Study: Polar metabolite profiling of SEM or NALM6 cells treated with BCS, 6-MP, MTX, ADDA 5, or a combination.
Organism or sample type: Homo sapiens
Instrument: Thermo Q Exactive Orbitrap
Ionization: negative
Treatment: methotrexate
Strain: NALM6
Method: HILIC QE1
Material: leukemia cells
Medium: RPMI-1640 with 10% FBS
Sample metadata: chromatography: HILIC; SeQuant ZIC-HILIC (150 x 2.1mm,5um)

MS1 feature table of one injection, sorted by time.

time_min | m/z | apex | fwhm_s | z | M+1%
3.03 | 211.073 | 5.7e6 | 17 | - | -
3.03 | 144.959 | 4.1e6 | 22 | - | -
3.03 | 275.988 | 3.9e6 | 21 | - | -
3.03 | 218.104 | 1.8e6 | 13 | - | -
3.03 | 384.944 | 1.6e6 | 17 | - | -
3.03 | 139.964 | 1.6e6 | 17 | - | -
3.03 | 143.958 | 1.5e6 | 13 | - | -
3.03 | 844.893 | 1.4e6 | 10 | - | -
3.03 | 105.022 | 1.3e6 | 16 | - | -
3.03 | 825.912 | 1.2e6 | 6 | - | -
3.03 | 87.009 | 1.1e6 | 10 | - | -
3.03 | 335.947 | 9.8e5 | 16 | - | -
3.03 | 308.960 | 8.8e5 | 11 | - | -
3.03 | 294.968 | 8.2e5 | 5 | - | -
3.03 | 227.067 | 7.1e5 | 10 | - | -
3.05 | 293.953 | 1.2e6 | 7 | - | -
3.05 | 261.959 | 4.0e6 | 16 | - | -
3.05 | 183.078 | 3.0e6 | 21 | - | -
3.05 | 183.000 | 1.5e6 | 11 | - | -
3.05 | 137.978 | 1.5e6 | 21 | - | -
3.05 | 240.997 | 1.0e6 | 7 | - | -
3.05 | 364.991 | 7.4e5 | 13 | - | -
3.05 | 311.088 | 6.0e5 | 5 | - | -
3.08 | 276.981 | 2.9e6 | 14 | 1 | 27
3.08 | 143.967 | 2.8e6 | 21 | - | -
3.08 | 172.954 | 2.5e6 | 14 | - | -
3.08 | 120.999 | 2.4e6 | 25 | - | -
3.08 | 133.041 | 2.0e6 | 16 | - | -
3.08 | 185.961 | 2.0e6 | 21 | - | -
3.08 | 351.012 | 1.9e6 | 6 | - | -
3.08 | 155.963 | 1.5e6 | 16 | - | -
3.08 | 83.991 | 9.7e5 | 13 | - | -
3.10 | 333.043 | 2.0e6 | 14 | - | -
3.10 | 383.951 | 1.7e6 | 19 | - | -
3.10 | 395.178 | 5.3e5 | 9 | - | -
3.10 | 577.270 | 4.1e5 | 6 | - | -
3.11 | 128.964 | 4.4e6 | 22 | - | -
3.11 | 138.002 | 4.0e6 | 25 | - | -
3.11 | 111.986 | 3.3e6 | 21 | - | -
3.11 | 98.991 | 2.4e6 | 19 | - | -
3.11 | 412.956 | 2.3e6 | 14 | - | -
3.11 | 184.023 | 1.7e6 | 11 | - | -
3.11 | 367.007 | 1.6e6 | 8 | - | -
3.11 | 394.923 | 1.6e6 | 8 | - | -
3.11 | 201.997 | 1.5e6 | 6 | - | -
3.11 | 153.989 | 1.5e6 | 11 | - | -
3.11 | 275.014 | 1.2e6 | 8 | - | -
3.11 | 231.954 | 1.2e6 | 6 | - | -
3.11 | 292.974 | 1.1e6 | 7 | - | -
3.11 | 257.949 | 9.9e5 | 3 | - | -
3.13 | 305.978 | 3.2e5 | 6 | - | -
3.13 | 164.989 | 4.8e6 | 30 | - | -
3.13 | 126.986 | 4.1e6 | 24 | - | -
3.13 | 394.931 | 4.1e6 | 12 | - | -
3.13 | 257.956 | 3.1e6 | 11 | - | -
3.13 | 139.981 | 2.5e6 | 9 | - | -
3.13 | 291.950 | 1.4e6 | 21 | - | -
3.13 | 184.979 | 1.2e6 | 22 | - | -
3.13 | 242.005 | 1.2e6 | 3 | - | -
3.13 | 322.989 | 1.0e6 | 3 | - | -
3.15 | 411.963 | 3.1e6 | 19 | - | -
3.16 | 812.921 | 5.0e6 | 22 | - | -
3.16 | 95.014 | 4.1e6 | 22 | - | -
3.16 | 123.986 | 4.0e6 | 25 | - | -
3.16 | 139.985 | 4.0e6 | 21 | - | -
3.16 | 138.968 | 4.0e6 | 29 | - | -
3.16 | 167.005 | 3.7e6 | 21 | - | -
3.16 | 214.987 | 3.7e6 | 22 | - | -
3.16 | 225.997 | 3.4e6 | 8 | - | -
3.16 | 170.980 | 2.8e6 | 22 | - | -
3.16 | 192.030 | 2.5e6 | 29 | - | -
3.16 | 140.990 | 2.2e6 | 16 | - | -
3.16 | 220.974 | 2.0e6 | 16 | - | -
3.16 | 436.046 | 1.6e6 | 8 | - | -
3.19 | 164.018 | 4.7e6 | 19 | - | -
3.19 | 416.947 | 3.5e6 | 15 | - | -
3.19 | 398.956 | 3.3e6 | 11 | - | -
3.19 | 91.727 | 2.0e6 | 19 | - | -
3.19 | 217.982 | 1.6e6 | 10 | - | -
3.19 | 87.995 | 1.5e6 | 11 | - | -
3.19 | 257.874 | 1.5e6 | 10 | - | -
3.19 | 576.769 | 1.3e6 | 5 | - | -
3.19 | 395.016 | 1.3e6 | 10 | - | -
3.21 | 181.992 | 5.5e6 | 25 | - | -
3.21 | 261.996 | 5.3e6 | 19 | - | -
3.21 | 823.914 | 4.6e6 | 21 | 1 | 69
3.21 | 202.987 | 4.3e6 | 22 | - | -
3.21 | 201.021 | 4.3e6 | 17 | - | -
3.21 | 174.002 | 3.9e6 | 22 | - | -
3.21 | 246.985 | 3.2e6 | 17 | - | -
3.21 | 258.008 | 3.0e6 | 8 | - | -
3.21 | 307.004 | 2.9e6 | 10 | - | -
3.21 | 236.969 | 2.9e6 | 7 | - | -
3.21 | 173.007 | 2.9e6 | 14 | - | -
3.21 | 111.990 | 2.8e6 | 19 | - | -
3.21 | 94.996 | 2.7e6 | 13 | - | -
3.21 | 233.977 | 2.3e6 | 14 | - | -
3.21 | 241.974 | 2.1e6 | 19 | - | -
3.21 | 813.924 | 2.1e6 | 9 | - | -
3.21 | 256.066 | 1.6e6 | 8 | - | -
3.21 | 202.014 | 1.3e6 | 11 | - | -
3.21 | 432.922 | 1.0e6 | 7 | - | -
3.23 | 260.969 | 3.9e6 | 12 | - | -
3.23 | 320.973 | 2.4e6 | 17 | - | -
3.24 | 212.984 | 5.5e6 | 13 | - | -
3.24 | 206.990 | 4.8e6 | 22 | - | -
3.24 | 520.964 | 4.2e6 | 13 | - | -
3.24 | 366.970 | 4.0e6 | 11 | - | -
3.24 | 124.987 | 3.9e6 | 24 | - | -
3.24 | 205.974 | 3.7e6 | 13 | - | -
3.24 | 98.743 | 3.0e6 | 16 | - | -
3.24 | 138.980 | 2.8e6 | 6 | - | -
3.24 | 322.981 | 2.6e6 | 6 | - | -
3.24 | 243.985 | 2.2e6 | 19 | - | -
3.24 | 261.990 | 1.8e6 | 13 | - | -
3.24 | 87.996 | 1.7e6 | 11 | - | -
3.24 | 230.995 | 1.7e6 | 5 | - | -
3.27 | 208.974 | 4.5e6 | 25 | - | -
3.27 | 188.984 | 3.6e6 | 24 | - | -
3.27 | 207.982 | 3.6e6 | 19 | - | -
3.27 | 198.002 | 3.3e6 | 24 | - | -
3.27 | 182.009 | 2.5e6 | 6 | - | -
3.27 | 339.084 | 2.2e6 | 14 | - | -
3.27 | 641.945 | 2.0e6 | 5 | - | -
3.28 | 395.000 | 4.4e6 | 22 | - | -
3.28 | 247.978 | 2.2e6 | 15 | - | -
3.28 | 245.972 | 2.0e6 | 6 | - | -
3.28 | 310.978 | 1.1e6 | 3 | - | -
3.29 | 335.017 | 4.8e6 | 4 | - | -
3.29 | 277.996 | 4.3e6 | 8 | - | -
3.29 | 154.997 | 2.4e6 | 17 | - | -
3.29 | 139.023 | 2.3e6 | 6 | - | -
3.29 | 232.986 | 2.1e6 | 14 | - | -
3.29 | 168.046 | 2.0e6 | 19 | - | -
3.29 | 394.923 | 1.9e6 | 3 | - | -
3.29 | 364.992 | 1.2e6 | 8 | - | -
3.29 | 395.179 | 1.1e6 | 5 | - | -
3.29 | 260.003 | 9.7e5 | 5 | - | -
3.32 | 135.030 | 2.5e6 | 13 | - | -
3.32 | 258.008 | 1.6e6 | 6 | - | -
3.34 | 305.971 | 5.5e6 | 21 | - | -
3.34 | 235.978 | 3.9e6 | 13 | - | -
3.34 | 226.010 | 3.4e6 | 9 | - | -
3.34 | 306.967 | 3.4e6 | 8 | - | -
3.34 | 219.982 | 3.2e6 | 10 | - | -
3.34 | 256.974 | 3.0e6 | 17 | - | -
3.34 | 201.997 | 2.7e6 | 8 | - | -
3.34 | 229.016 | 2.6e6 | 8 | - | -
3.34 | 192.979 | 2.6e6 | 21 | - | -
3.34 | 395.173 | 1.6e6 | 5 | - | -
3.34 | 283.987 | 1.5e6 | 6 | - | -
3.34 | 321.965 | 1.4e6 | 20 | - | -
3.34 | 286.972 | 1.2e6 | 6 | - | -
3.34 | 230.004 | 1.2e6 | 6 | - | -
3.34 | 522.960 | 1.1e6 | 6 | - | -
3.36 | 261.974 | 5.5e6 | 19 | 1 | 27
3.37 | 87.884 | 5.7e6 | 5 | - | -
3.37 | 189.992 | 5.5e6 | 22 | - | -
3.37 | 177.979 | 5.5e6 | 21 | - | -
3.37 | 134.007 | 5.0e6 | 21 | - | -
3.37 | 167.994 | 4.3e6 | 13 | - | -
3.37 | 278.984 | 2.6e6 | 4 | - | -
3.37 | 138.968 | 2.5e6 | 5 | - | -
3.37 | 184.023 | 2.5e6 | 10 | - | -
3.37 | 261.990 | 1.8e6 | 7 | - | -
3.37 | 490.438 | 1.6e6 | 6 | - | -
3.40 | 257.956 | 3.8e6 | 5 | - | -
3.40 | 237.977 | 2.0e6 | 11 | - | -
3.40 | 259.963 | 2.0e6 | 4 | - | -
3.40 | 394.916 | 1.9e6 | 5 | - | -
3.40 | 395.995 | 1.6e6 | 6 | - | -
3.40 | 261.959 | 1.5e6 | 5 | - | -
3.40 | 260.002 | 1.3e6 | 6 | - | -
3.40 | 306.962 | 1.2e6 | 3 | - | -
3.40 | 305.979 | 9.2e5 | 6 | - | -
3.42 | 243.990 | 4.4e6 | 6 | - | -
3.42 | 293.968 | 2.2e6 | 5 | - | -
3.45 | 197.481 | 4.8e6 | 10 | - | -
3.45 | 229.977 | 1.5e6 | 4 | - | -
3.45 | 258.095 | 1.2e6 | 5 | - | -
3.45 | 242.005 | 7.4e5 | 3 | - | -
3.48 | 641.945 | 5.6e6 | 5 | - | -
3.48 | 277.995 | 5.5e6 | 3 | - | -
3.48 | 822.910 | 5.1e6 | 10 | - | -
3.48 | 365.975 | 4.6e6 | 3 | - | -
3.48 | 625.949 | 4.3e6 | 3 | - | -
3.48 | 321.985 | 4.3e6 | 3 | - | -
3.48 | 154.996 | 4.0e6 | 10 | - | -
3.48 | 278.984 | 3.8e6 | 5 | - | -
3.48 | 289.954 | 3.8e6 | 4 | - | -
3.48 | 290.979 | 2.5e6 | 7 | - | -
3.48 | 111.009 | 1.9e6 | 6 | - | -
3.48 | 95.014 | 1.3e6 | 6 | - | -
3.53 | 228.997 | 5.4e6 | 7 | - | -
3.53 | 394.931 | 3.6e6 | 5 | - | -
3.53 | 128.035 | 3.4e6 | 21 | - | -
3.53 | 233.977 | 3.1e6 | 5 | - | -
3.53 | 91.727 | 2.1e6 | 8 | - | -
3.56 | 475.002 | 1.0e6 | 5 | - | -
3.56 | 255.233 | 7.8e5 | 5 | - | -
3.58 | 322.980 | 1.3e6 | 14 | - | -
3.58 | 492.933 | 3.9e6 | 6 | - | -
3.58 | 277.944 | 3.2e6 | 4 | - | -
3.58 | 321.985 | 2.8e6 | 6 | - | -
3.58 | 105.019 | 2.4e6 | 16 | - | -
3.58 | 246.970 | 8.2e5 | 5 | - | -
3.58 | 412.956 | 5.8e5 | 5 | - | -
3.61 | 177.979 | 3.0e6 | 10 | - | -
3.61 | 305.979 | 7.0e5 | 6 | - | -
3.64 | 380.987 | 1.3e6 | 7 | - | -
3.66 | 398.957 | 4.5e6 | 4 | - | -
3.66 | 642.948 | 4.4e6 | 5 | - | -
3.66 | 154.996 | 4.0e6 | 6 | - | -
3.66 | 257.873 | 2.9e6 | 3 | - | -
3.66 | 207.982 | 2.8e6 | 6 | - | -
3.66 | 335.017 | 2.4e6 | 5 | - | -
3.66 | 258.008 | 2.2e6 | 4 | - | -
3.66 | 255.063 | 1.9e6 | 4 | - | -
3.66 | 416.947 | 1.8e6 | 4 | - | -
3.66 | 111.986 | 1.4e6 | 6 | - | -
3.66 | 275.013 | 1.1e6 | 5 | - | -
3.69 | 364.991 | 2.1e6 | 11 | - | -
3.74 | 643.942 | 3.2e6 | 7 | - | -
3.74 | 199.991 | 1.8e6 | 13 | - | -
3.74 | 167.989 | 1.2e6 | 6 | - | -
3.77 | 362.993 | 3.8e5 | 10 | - | -
3.80 | 126.968 | 4.1e6 | 8 | - | -
3.80 | 220.974 | 1.8e6 | 10 | - | -
3.82 | 155.976 | 5.0e6 | 21 | - | -
3.82 | 228.951 | 4.4e6 | 10 | - | -
3.82 | 177.979 | 4.2e6 | 19 | - | -
3.82 | 139.985 | 3.6e6 | 21 | - | -
3.82 | 257.868 | 3.5e6 | 10 | - | -
3.82 | 258.012 | 3.5e6 | 5 | - | -
3.82 | 126.986 | 3.2e6 | 10 | - | -
3.82 | 164.018 | 2.8e6 | 10 | - | -
3.82 | 154.981 | 2.5e6 | 10 | - | -
3.82 | 168.046 | 2.5e6 | 11 | - | -
3.82 | 136.004 | 2.4e6 | 10 | - | -
3.82 | 98.991 | 2.4e6 | 10 | - | -
3.82 | 218.990 | 2.2e6 | 6 | - | -
3.82 | 258.996 | 2.1e6 | 14 | - | -
3.82 | 229.016 | 2.1e6 | 8 | - | -
3.82 | 395.995 | 2.1e6 | 5 | - | -
3.82 | 124.987 | 2.1e6 | 19 | - | -
3.82 | 184.979 | 1.8e6 | 8 | - | -
3.82 | 109.983 | 1.5e6 | 10 | - | -
3.82 | 274.001 | 1.2e6 | 7 | - | -
3.82 | 221.982 | 1.1e6 | 5 | - | -
3.82 | 278.998 | 9.9e5 | 4 | - | -
3.82 | 382.948 | 9.6e5 | 10 | - | -
3.82 | 247.968 | 4.9e5 | 8 | - | -
3.82 | 288.976 | 4.6e5 | 6 | - | -
3.85 | 410.960 | 3.5e6 | 8 | - | -
3.85 | 229.977 | 2.7e6 | 5 | - | -
3.85 | 169.986 | 2.1e6 | 6 | - | -
3.85 | 135.030 | 1.9e6 | 8 | - | -
3.85 | 283.987 | 1.8e6 | 4 | - | -
3.85 | 319.969 | 1.8e6 | 4 | - | -
3.85 | 106.041 | 1.7e6 | 5 | - | -
3.85 | 246.970 | 1.3e6 | 5 | - | -
3.85 | 178.992 | 1.3e6 | 6 | - | -
3.85 | 166.015 | 1.1e6 | 8 | - | -
3.89 | 394.755 | 1.4e6 | 2 | - | -
3.89 | 310.987 | 1.0e6 | 6 | - | -
3.90 | 197.481 | 4.3e6 | 14 | - | -
3.90 | 111.986 | 2.2e6 | 10 | - | -
3.90 | 367.007 | 1.3e6 | 6 | - | -
3.90 | 351.012 | 9.7e5 | 10 | - | -
3.93 | 153.992 | 5.4e6 | 6 | - | -
3.93 | 208.974 | 2.9e6 | 6 | - | -
3.95 | 427.940 | 5.5e6 | 5 | - | -
3.95 | 428.932 | 5.0e6 | 5 | 1 | 30
3.95 | 228.979 | 4.9e6 | 5 | - | -
3.95 | 98.743 | 4.7e6 | 16 | - | -
3.95 | 134.007 | 4.4e6 | 14 | - | -
3.95 | 207.983 | 4.0e6 | 18 | - | -
3.95 | 188.984 | 3.9e6 | 6 | - | -
3.95 | 198.002 | 3.7e6 | 11 | - | -
3.95 | 226.009 | 3.3e6 | 6 | - | -
3.95 | 225.997 | 3.1e6 | 4 | - | -
3.95 | 262.989 | 2.8e6 | 5 | - | -
3.95 | 184.023 | 2.6e6 | 11 | - | -
3.95 | 416.947 | 2.0e6 | 6 | - | -
3.95 | 256.068 | 1.9e6 | 9 | - | -
3.95 | 283.987 | 1.9e6 | 11 | - | -
3.95 | 259.918 | 1.8e6 | 6 | - | -
3.95 | 243.990 | 1.7e6 | 6 | - | -
3.95 | 380.987 | 1.7e6 | 6 | - | -
3.95 | 228.008 | 1.6e6 | 4 | - | -
3.95 | 122.025 | 1.5e6 | 8 | - | -
3.95 | 174.099 | 1.5e6 | 6 | - | -
3.95 | 241.974 | 1.5e6 | 8 | - | -
3.95 | 309.994 | 1.4e6 | 8 | - | -
3.95 | 167.989 | 1.4e6 | 6 | - | -
3.95 | 244.008 | 1.3e6 | 6 | - | -
3.95 | 345.001 | 1.2e6 | 6 | - | -
3.95 | 237.977 | 1.2e6 | 16 | - | -
3.98 | 153.992 | 5.3e6 | 6 | - | -
3.98 | 229.977 | 1.7e6 | 5 | - | -
4.01 | 84.975 | 1.8e6 | 6 | - | -
4.01 | 259.921 | 8.9e5 | 3 | - | -
4.03 | 492.933 | 1.9e6 | 5 | - | -
4.03 | 261.949 | 1.0e6 | 5 | - | -
4.03 | 257.871 | 3.5e6 | 5 | - | -
4.03 | 247.978 | 2.3e6 | 4 | - | -
4.03 | 257.952 | 2.0e6 | 5 | - | -
4.03 | 395.016 | 2.0e6 | 14 | - | -
4.03 | 242.005 | 1.6e6 | 4 | - | -
4.11 | 261.661 | 1.8e6 | 10 | - | -
4.11 | 257.925 | 3.9e5 | 11 | - | -
4.11 | 258.625 | 3.6e5 | 8 | - | -
4.11 | 278.984 | 4.9e6 | 8 | - | -
4.11 | 243.991 | 2.4e6 | 8 | - | -
4.11 | 229.977 | 2.3e6 | 4 | - | -
4.11 | 85.004 | 2.3e6 | 8 | - | -
4.11 | 395.179 | 2.1e6 | 8 | - | -
4.11 | 322.980 | 2.1e6 | 5 | - | -
4.11 | 258.012 | 1.9e6 | 4 | - | -
4.11 | 394.749 | 1.5e6 | 3 | - | -
4.11 | 275.014 | 1.4e6 | 9 | - | -
4.11 | 167.989 | 1.3e6 | 6 | - | -
4.11 | 229.999 | 1.0e6 | 8 | - | -
4.11 | 274.001 | 9.3e5 | 9 | - | -
4.11 | 278.998 | 9.2e5 | 9 | - | -
4.11 | 345.002 | 8.3e5 | 10 | - | -
4.11 | 289.983 | 6.9e5 | 8 | - | -
4.11 | 246.970 | 5.3e5 | 10 | - | -
4.13 | 398.956 | 4.3e6 | 11 | - | -
4.14 | 135.030 | 2.7e6 | 6 | - | -
4.14 | 115.004 | 2.7e6 | 6 | - | -
4.14 | 105.019 | 2.3e6 | 6 | - | -
4.14 | 75.009 | 1.8e6 | 5 | - | -
4.14 | 88.004 | 1.1e6 | 6 | - | -
4.14 | 110.025 | 1.0e6 | 6 | - | -
4.14 | 349.980 | 8.6e5 | 3 | - | -
4.17 | 277.989 | 3.5e6 | 8 | - | -
4.17 | 258.016 | 1.0e6 | 8 | - | -
4.17 | 303.007 | 9.0e5 | 9 | - | -
4.19 | 394.923 | 2.3e6 | 10 | - | -
4.19 | 382.965 | 5.5e6 | 8 | - | -
4.19 | 214.987 | 5.5e6 | 6 | - | -
4.19 | 258.094 | 3.8e6 | 8 | - | -
4.19 | 230.995 | 2.0e6 | 10 | - | -
4.19 | 259.963 | 1.8e6 | 8 | - | -
4.19 | 286.973 | 1.4e6 | 4 | - | -
4.22 | 260.969 | 4.9e6 | 5 | - | -
4.22 | 82.996 | 4.7e6 | 13 | - | -
4.22 | 246.985 | 4.0e6 | 3 | - | -
4.22 | 256.975 | 3.9e6 | 10 | - | -
4.22 | 226.010 | 3.7e6 | 8 | - | -
4.22 | 220.974 | 1.9e6 | 3 | - | -
4.22 | 263.972 | 1.5e6 | 3 | - | -
4.25 | 105.020 | 2.1e6 | 10 | - | -
4.27 | 319.969 | 2.4e6 | 6 | - | -
4.27 | 366.970 | 1.7e6 | 8 | - | -
4.30 | 153.991 | 3.3e6 | 11 | - | -
4.32 | 492.933 | 5.7e6 | 5 | - | -
4.32 | 322.980 | 4.6e6 | 5 | - | -
4.32 | 593.960 | 3.9e6 | 5 | - | -
4.32 | 426.955 | 3.9e6 | 5 | - | -
4.32 | 258.013 | 1.5e6 | 5 | - | -
4.33 | 321.985 | 5.3e6 | 18 | - | -
4.33 | 153.992 | 2.8e6 | 6 | - | -
4.33 | 205.974 | 2.4e6 | 11 | - | -
4.33 | 91.727 | 2.1e6 | 14 | - | -
4.33 | 345.001 | 1.5e6 | 5 | - | -
4.33 | 230.976 | 1.2e6 | 7 | - | -
4.35 | 164.989 | 4.7e6 | 14 | - | -
4.35 | 174.002 | 3.9e6 | 8 | - | -
4.35 | 207.983 | 3.8e6 | 13 | - | -
4.35 | 197.977 | 3.5e6 | 6 | - | -
4.35 | 212.018 | 3.3e6 | 11 | - | -
4.35 | 126.986 | 3.0e6 | 16 | - | -
4.35 | 237.977 | 2.2e6 | 5 | - | -
4.35 | 305.979 | 1.9e6 | 7 | - | -
4.35 | 310.988 | 1.6e6 | 5 | - | -
4.35 | 262.978 | 1.4e6 | 4 | - | -
4.35 | 242.005 | 1.3e6 | 10 | - | -
4.35 | 289.982 | 9.4e5 | 5 | - | -
4.37 | 234.970 | 4.5e6 | 8 | - | -
4.37 | 229.959 | 4.0e6 | 14 | - | -
4.37 | 236.969 | 3.5e6 | 25 | - | -
4.37 | 395.995 | 2.5e6 | 6 | - | -
4.38 | 188.984 | 5.4e6 | 10 | - | -
4.38 | 134.007 | 5.3e6 | 11 | - | -
4.38 | 185.969 | 5.2e6 | 14 | - | -
4.38 | 154.996 | 5.0e6 | 10 | - | -
4.38 | 214.987 | 5.0e6 | 14 | - | -
4.38 | 177.979 | 4.6e6 | 13 | - | -
4.38 | 98.743 | 4.6e6 | 11 | - | -
4.38 | 87.997 | 4.5e6 | 13 | - | -
4.38 | 139.986 | 4.5e6 | 6 | - | -
4.38 | 138.980 | 3.7e6 | 5 | - | -
4.38 | 202.987 | 3.6e6 | 5 | - | -
4.38 | 139.023 | 3.4e6 | 8 | - | -
4.38 | 87.995 | 3.2e6 | 13 | - | -
4.38 | 235.978 | 2.8e6 | 13 | - | -
4.38 | 88.106 | 2.2e6 | 11 | - | -
4.38 | 219.982 | 1.8e6 | 6 | - | -
